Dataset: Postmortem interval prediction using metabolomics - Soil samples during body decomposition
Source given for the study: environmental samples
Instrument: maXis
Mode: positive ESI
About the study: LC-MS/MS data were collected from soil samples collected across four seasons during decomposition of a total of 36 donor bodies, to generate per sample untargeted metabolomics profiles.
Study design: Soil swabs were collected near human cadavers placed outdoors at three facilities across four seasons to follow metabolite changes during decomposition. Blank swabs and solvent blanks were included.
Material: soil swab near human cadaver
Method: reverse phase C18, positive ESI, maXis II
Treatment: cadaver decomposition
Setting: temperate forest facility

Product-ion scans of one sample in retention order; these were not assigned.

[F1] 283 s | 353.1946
# very strong
353.192
# strong
351.199
# medium
95.046,99.082,131.072,143.104,149.052,161.072,165.097,167.092,167.111,183.097,185.103,185.143,189.130,191.148,193.089,195.096,201.105,209.104,227.137,233.077,235.135,269.080,294.174,295.134,296.144,304.161,335.214,337.188,351.075,351.116,351.272
# weak
157.091,243.147,273.227

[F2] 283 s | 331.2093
# very strong
149.061
# strong
165.047,189.114,313.206
# medium
84.913,125.100,140.018,143.102,150.055,153.128,163.082,166.057,168.117,171.096,173.087,173.120,175.086,179.103,185.116,195.106,199.045,207.127,226.209,234.222,251.141,266.217,278.216,279.204,279.231,297.208,311.170,311.216,312.228,314.184,329.157,329.179

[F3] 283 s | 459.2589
# very strong
227.127,253.141,441.247
# strong
228.137,245.144,423.234,442.259,457.236,457.315
# medium
105.063,112.080,141.070,157.067,167.115,171.091,174.102,183.093,209.157,225.068,231.053,247.180,255.146,261.108,267.096,271.165,312.162,392.999,411.182,421.304,422.251,440.239,441.115,441.188,445.236,457.185,457.277

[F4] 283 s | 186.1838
# very strong
186.183
# medium
116.085,141.090,146.954,149.063,151.074,170.023,171.102

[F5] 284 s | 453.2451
# very strong
453.244
# medium
451.255
# weak
83.071,97.065,98.991,125.131,152.059,163.065,167.100,199.083,209.057,209.109,227.116,227.139,235.089,235.134,239.129,243.120,259.152,265.142,275.113,277.184,293.191,294.155,297.104,299.144,313.133,319.177,321.166,325.155,337.210,411.131,433.247,435.252,450.964,451.161

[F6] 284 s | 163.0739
# very strong
163.075
# strong
105.037

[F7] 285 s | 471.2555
# very strong
227.127
# strong
245.138,261.111,453.254
# medium
101.061,113.096,123.079,125.096,138.106,145.101,161.137,163.108,164.098,181.089,181.125,189.096,189.112,197.011,221.079,228.105,228.128,245.102,246.139,281.019,283.151,318.103,335.010,430.300,435.259,436.161,453.141,454.242,455.260,469.149,469.203,469.263

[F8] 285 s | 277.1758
# very strong
277.177
# medium
81.076,107.079,111.085,136.989,172.103,261.150,275.234
# weak
107.041,109.038,123.120,125.137,127.079,197.138,198.090,201.156,217.016,232.941,233.144,241.129,258.154,275.198,275.266

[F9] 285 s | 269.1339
# very strong
269.132
# medium
207.106,251.195,267.161
# weak
83.869,91.059,93.067,97.105,99.081,107.081,109.099,113.091,122.089,123.039,127.070,138.124,149.063,149.083,157.012,159.130,183.105,190.970,195.053,195.102,195.150,206.119,209.107,227.159,229.197,233.199,245.040,251.152,252.206,257.003,266.306,267.128

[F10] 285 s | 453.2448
# very strong
453.251
# strong
451.266
# medium
96.069,137.059,147.119,169.007,173.132,179.097,181.055,187.108,191.092,197.013,201.093,205.113,229.154,251.116,267.165,290.111,293.197,294.141,325.216,347.192,351.210,387.250,419.230,433.263,451.217
# weak
135.075,181.081,212.166,261.187,261.212,293.142,318.210,321.058,354.293

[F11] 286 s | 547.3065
# very strong
337.101
# medium
157.077,163.066,193.076,213.115,227.108,227.130,228.130,231.121,233.078,234.087,245.131,283.159,335.184,338.099,341.162,341.197,343.137,359.162,359.210,369.232,370.215,373.211,387.203,387.232,388.241,401.226,415.214,511.289,529.277,529.311,530.265,530.317,531.294,545.259,545.327

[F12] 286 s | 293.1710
# very strong
293.172
# strong
177.119,277.188
# medium
113.093,121.077,123.115,135.072,137.015,139.071,147.105,151.115,157.102,165.127,171.104,177.086,181.117,183.066,195.102,203.066,227.077,231.181,235.112,237.144,238.113,247.071,255.150,256.217,259.206,273.159,274.178,274.777,275.140,275.161,275.198,291.172,291.193

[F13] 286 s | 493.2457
# very strong
493.238
# strong
491.230,491.285
# medium
123.043,125.093,159.095,167.093,183.080,185.128,227.126,233.090,251.125,253.135,258.150,259.162,261.112,261.147,265.131,271.172,273.168,277.126,279.115,281.180,303.109,305.131,307.223,311.063,321.127,328.181,335.133,335.174,347.149,455.263,459.275,476.311,490.285

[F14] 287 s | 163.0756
# very strong
163.073
# strong
105.034
# medium
104.997,126.929,141.054

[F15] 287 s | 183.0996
# very strong
183.097
# medium
93.073,97.973,132.058,137.103,156.145,159.967,167.106,177.982
# weak
120.941

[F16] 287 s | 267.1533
# very strong
109.104,121.099,155.104,165.068,181.098,211.111,221.161,243.090,249.150,251.073,251.174
# strong
105.041,107.089,162.135,191.058,213.120,231.138,233.189,240.111,249.173,263.108
# medium
223.906,233.062

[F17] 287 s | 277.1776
# very strong
277.175
# strong
109.099
# medium
97.105,105.060,122.105,125.099,135.074,149.137,151.114,153.093,155.113,161.134,171.080,175.112,179.115,183.002,189.118,201.034,217.190,221.143,233.138,242.731,251.057,261.108,261.149,261.215,275.273
# weak
221.060,246.002,259.131

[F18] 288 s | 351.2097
# very strong
349.202,351.215
# medium
119.087,123.046,161.122,163.080,163.109,165.054,193.118,201.148,209.076,209.159,216.833,229.162,233.091,239.194,241.130,247.164,249.178,261.189,279.214,297.146,297.211,297.237,305.198,305.239,308.059,309.188,310.148,315.170,332.183,333.198,333.249,334.169,335.216,349.096

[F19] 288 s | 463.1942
# very strong
463.191
# medium
91.039,93.069,115.078,135.111,143.075,163.081,181.126,182.041,183.043,190.102,207.061,207.817,209.082,241.144,243.076,245.137,251.190,255.150,255.169,262.237,273.161,293.194,298.172,324.214,341.156,347.111,348.114,349.200,362.113,403.209,443.269,444.268,460.290,461.212,461.256

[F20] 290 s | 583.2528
# very strong
337.100
# strong
338.102
# medium
267.154,269.135,335.223,337.203,338.058,339.100,581.274,581.319,581.376,583.257
# weak
99.040,99.082,181.112,183.099,188.113,217.076,245.019,245.140,268.179,272.113,293.216,307.183,335.178,336.188,337.015,338.222,347.185,363.122,371.217,381.183,393.197,430.222,455.227,580.347

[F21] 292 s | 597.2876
# very strong
597.291
# medium
211.095,409.170,423.203,595.325
# weak
95.045,165.129,175.115,183.103,197.070,197.112,245.118,249.112,258.226,269.131,269.162,273.175,289.067,298.134,307.204,333.199,337.081,337.108,337.184,351.195,363.195,365.123,379.210,412.196,429.157,437.181,437.219,547.344,579.314,594.364,595.235

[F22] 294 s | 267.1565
# very strong
267.153
# medium
81.075,86.068,155.112,170.024,177.124,205.197,211.135,219.983,221.151,221.196,233.047,243.075,249.150,251.162,265.138,265.233
# weak
165.127,248.140,251.054,251.118,251.195,261.105

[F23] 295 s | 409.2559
# very strong
409.260
# strong
407.239
# medium
109.055,111.049,123.070,150.039,165.101,183.142,185.116,209.150,223.111,223.138,233.063,250.154,291.125,303.160,321.239,391.232,393.269,407.198
# weak
95.068,99.045,149.095,187.116,211.118,213.029,213.161,221.116,225.134,235.101,246.159,251.155,265.181,294.132,389.244,393.239

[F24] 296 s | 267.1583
# very strong
267.154
# medium
91.045,95.046,127.111,162.104,163.106,179.085,193.118,215.183,223.173,247.071,249.178,251.154,251.206,265.142,265.174,265.220
# weak
127.946,177.122,181.034,186.137,213.077,215.146,215.158,221.144,223.131,249.036,249.870

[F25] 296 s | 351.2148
# very strong
351.212
# strong
349.202
# medium
134.102,149.098,159.119,163.076,163.109,169.097,180.990,191.076,203.151,233.128,243.052,251.189,269.057,269.175,279.175,293.176,331.215,333.211,335.232,349.238
# weak
174.096,195.105,231.162,253.123,255.108,273.082,290.209,291.182,303.069,315.226,328.145,331.181,349.146,349.291

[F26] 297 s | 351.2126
# very strong
351.211
# strong
349.202
# medium
97.068,115.077,149.085,165.124,170.105,173.109,191.144,199.137,204.112,205.087,211.099,224.233,227.068,227.121,232.065,233.107,249.102,251.151,261.098,265.084,275.157,277.121,289.171,292.192,305.149,308.160,315.209,334.240,349.143
# weak
195.060,291.177,306.177,332.174,335.182

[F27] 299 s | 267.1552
# very strong
267.154
# medium
95.083,99.079,105.067,109.099,125.097,139.055,147.116,161.132,171.067,190.175,191.051,194.003,196.073,205.160,233.144,249.146,249.190,251.196,265.158
# weak
109.057,179.114,193.188,210.124,219.013,251.150

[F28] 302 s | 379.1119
# very strong
379.114
# medium
149.058,149.127,166.968,171.107,193.110,206.162,210.135,221.155,227.085,236.094,248.093,257.092,261.046,265.133,271.047,275.111,281.063,281.134,281.178,286.187,289.161,295.157,303.088,322.181,325.234,331.199,339.210,341.148,349.173,357.166,361.208,361.233,377.119,377.188,377.221

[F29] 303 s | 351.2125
# very strong
349.194
# strong
205.092
# medium
99.070,107.086,121.056,157.082,159.042,163.110,169.097,173.061,173.123,175.113,181.111,211.090,220.034,233.082,248.064,251.085,257.077,263.084,263.954,269.164,273.108,274.154,279.111,293.179,297.177,308.067,316.146,332.234,349.148
# weak
209.764

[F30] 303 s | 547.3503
# very strong
337.102
# strong
233.072,387.233,545.289
# medium
87.041,125.078,130.066,141.077,167.099,173.131,187.085,189.111,214.166,217.128,227.124,249.107,262.136,263.151,267.159,333.193,338.114,339.132,359.247,371.249,388.233,397.147,401.211,420.294,529.346,530.276,531.276,531.366,544.329
# weak
237.180,246.146,309.189

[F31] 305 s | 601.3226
# very strong
227.124,365.134,413.217,583.302
# strong
261.108,397.215,414.227,584.307
# medium
93.073,169.083,171.102,187.086,189.114,206.088,211.120,228.131,243.117,245.130,289.138,305.163,337.106,360.209,366.137,366.229,379.218,389.129,395.206,398.194,415.230,416.239,453.189,585.275,585.324,598.261,599.300,599.331

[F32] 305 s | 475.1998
# very strong
117.092,149.059,193.080,473.259
# strong
149.034,163.075,267.130,341.098,457.257,473.215
# medium
86.097,128.084,150.055,162.041,183.074,237.072,243.137,247.090,248.205,250.114,262.116,265.112,265.144,279.170,279.235,285.143,295.115,315.217,325.142,351.223,355.158,371.150,414.259,415.218,430.231,454.268

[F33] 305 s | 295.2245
# very strong
277.205
# strong
279.223
# medium
99.048,107.082,109.100,113.101,119.082,121.090,123.117,137.138,151.111,153.087,163.058,163.117,165.127,165.169,167.102,171.129,173.119,178.992,179.097,181.152,189.074,207.130,217.021,225.150,231.169,242.200,249.193,253.177,259.207,261.227,275.194,276.187,277.124,293.151

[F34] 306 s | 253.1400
# very strong
99.084,107.091,108.086,111.122,125.074,165.076,179.135,181.117,195.112,195.134,197.190,235.168,237.222
# strong
86.069,95.084,143.085,167.105,197.159,209.155,225.105,229.976,235.206,237.086,245.045
# medium
223.028

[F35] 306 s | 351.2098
# very strong
351.212
# strong
349.205
# medium
95.054,133.101,152.065,161.062,167.110,167.153,177.126,195.096,209.089,217.125,226.117,229.122,251.080,289.179,291.185,315.222,331.187,333.151,334.193,334.222,335.184,335.218,335.259,349.117,349.240
# weak
139.038,151.081,171.110,245.124,251.115,297.169,309.171,311.094,331.104

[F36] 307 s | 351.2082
# very strong
349.195,351.213
# medium
119.082,135.119,161.090,163.067,165.086,167.101,170.091,171.111,181.097,185.033,195.057,195.972,213.051,217.110,223.095,223.140,224.211,225.150,237.154,249.140,281.180,285.110,293.163,301.194,315.201,327.175,331.072,331.174,331.197,332.197,333.167,333.201,335.150,335.180

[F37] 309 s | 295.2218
# very strong
277.217,279.230,295.224
# strong
81.074,95.090,97.097,105.069,107.064,127.076,135.119,189.112,201.042,227.129,237.182,259.200,261.211,275.198,278.212,279.198,293.168,293.210
# medium
149.061,149.105,153.092,163.105,167.146,168.098,173.096,179.122,195.122,213.086,231.196,269.091,279.161,293.135,293.245

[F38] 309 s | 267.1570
# very strong
267.154
# medium
95.077,99.043,109.102,125.094,126.091,136.120,149.097,151.129,215.184,231.171,235.033,245.074,248.245,249.116,249.138,249.195,250.153,251.171,251.193
# weak
135.084,208.102

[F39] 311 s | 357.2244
# very strong
357.224
# strong
163.077
# medium
95.088,97.102,99.044,109.109,113.052,113.086,113.103,127.073,130.085,132.865,143.093,149.062,153.085,155.098,176.093,179.047,179.070,188.101,189.109,209.149,219.151,227.130,229.105,231.168,233.221,234.130,241.026,278.183,296.144,305.177,338.210,339.168,355.178,355.260

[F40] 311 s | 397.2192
# very strong
397.215
# medium
107.085,121.099,125.062,150.136,155.106,161.098,165.122,169.086,177.130,179.164,181.041,189.101,207.125,214.075,220.144,235.126,245.131,263.182,265.196,267.148,280.162,324.187,359.209,361.224,377.267,379.270,395.135,395.209,395.250,395.286
# weak
125.028,250.151,319.233,339.228,351.167
